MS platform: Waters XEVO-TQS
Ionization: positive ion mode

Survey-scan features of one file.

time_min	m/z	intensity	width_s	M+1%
8.21	627.849	3.4e7	24	-
8.21	629.066	3.1e7	27	-
8.24	654.481	7.7e7	82	-
8.24	654.418	6.3e7	55	-
8.24	171.976	5.2e7	71	-
8.24	171.784	5.0e7	71	-
8.24	172.040	4.8e7	71	-
8.24	847.946	4.7e7	59	-
8.24	658.707	4.3e7	41	-
8.24	279.617	4.3e7	37	-
8.24	658.259	4.1e7	27	-
8.24	628.937	3.7e7	29	-
8.24	654.353	3.7e7	12	-
8.28	641.293	5.3e7	18	-
8.28	640.973	5.2e7	24	-
8.28	641.037	5.0e7	22	-
8.28	641.101	5.0e7	22	-
8.28	643.022	4.9e7	22	-
8.28	643.150	4.8e7	14	-
8.28	641.421	4.7e7	22	-
8.28	643.086	4.6e7	16	-
8.28	658.579	4.6e7	53	-
8.28	641.549	4.4e7	12	-
8.28	658.899	4.3e7	24	-
8.28	658.963	4.0e7	27	-
8.28	642.766	4.0e7	10	-
8.28	641.741	3.9e7	10	-
8.28	849.290	3.8e7	31	-
8.31	641.229	5.2e7	22	-
8.31	641.357	4.9e7	22	-
8.31	640.909	4.8e7	22	-
8.31	642.062	4.6e7	27	-
8.31	641.485	4.6e7	14	-
8.31	641.998	4.5e7	31	-
8.31	642.958	4.4e7	18	-
8.31	641.870	4.4e7	20	-
8.31	641.614	4.3e7	12	-
8.31	642.894	4.3e7	16	-
8.31	640.845	4.2e7	12	-
8.31	643.214	4.1e7	10	-
8.31	643.278	4.1e7	16	-
8.31	642.190	3.9e7	22	-
8.31	642.446	3.5e7	10	-
8.34	536.235	8.9e7	10	-
8.34	534.826	7.0e7	14	-
8.34	534.762	5.9e7	12	-
8.34	641.165	4.9e7	20	-
8.34	641.934	4.8e7	22	-
8.41	369.258	9.5e7	8	-
8.41	369.642	9.4e7	8	-
8.41	369.578	9.4e7	8	-
8.41	788.921	9.2e7	10	-
8.41	788.985	9.2e7	20	-
8.41	369.514	8.9e7	8	-
8.41	363.496	8.4e7	90	-
8.41	699.935	8.1e7	37	-
8.41	369.706	8.0e7	8	-
8.41	657.490	7.7e7	88	-
8.41	699.871	6.2e7	12	-
8.41	534.378	4.5e7	18	-
8.45	655.954	9.0e7	88	-
8.45	657.362	8.9e7	88	-
8.45	657.554	8.5e7	88	-
8.45	657.426	8.1e7	88	-
8.45	657.618	7.3e7	88	-
8.45	657.682	7.3e7	90	-
8.45	657.747	6.6e7	90	-
8.45	657.874	6.2e7	59	-
8.45	657.811	5.9e7	55	-
8.45	657.939	5.5e7	55	-
8.45	658.003	5.0e7	51	-
8.45	658.067	5.0e7	51	-
8.45	658.131	4.9e7	41	-
8.45	658.323	4.8e7	39	-
8.45	534.122	4.7e7	16	-
8.45	363.624	4.6e7	49	-
8.45	534.314	4.5e7	16	-
8.45	658.387	4.5e7	33	-
8.45	533.994	4.5e7	18	-
8.45	658.515	4.4e7	45	-
8.45	658.451	4.4e7	49	-
8.45	658.195	4.4e7	37	-
8.45	534.570	4.4e7	12	-
8.45	658.835	4.1e7	43	-
8.45	659.027	3.9e7	35	-
8.48	363.560	6.0e7	92	-
8.48	628.745	3.7e7	55	-
8.51	455.309	5.2e7	22	-
8.51	455.181	5.1e7	20	-
8.51	628.809	4.4e7	18	-
8.51	658.771	4.3e7	39	-
8.55	455.117	5.0e7	20	-
8.55	455.373	4.7e7	16	-
8.55	454.925	4.7e7	10	-
8.58	455.053	5.1e7	20	-
8.58	455.245	5.0e7	20	-
8.58	455.437	5.0e7	14	-
8.58	761.201	5.0e7	59	-
8.58	454.989	4.9e7	16	-
8.58	455.501	4.4e7	14	-
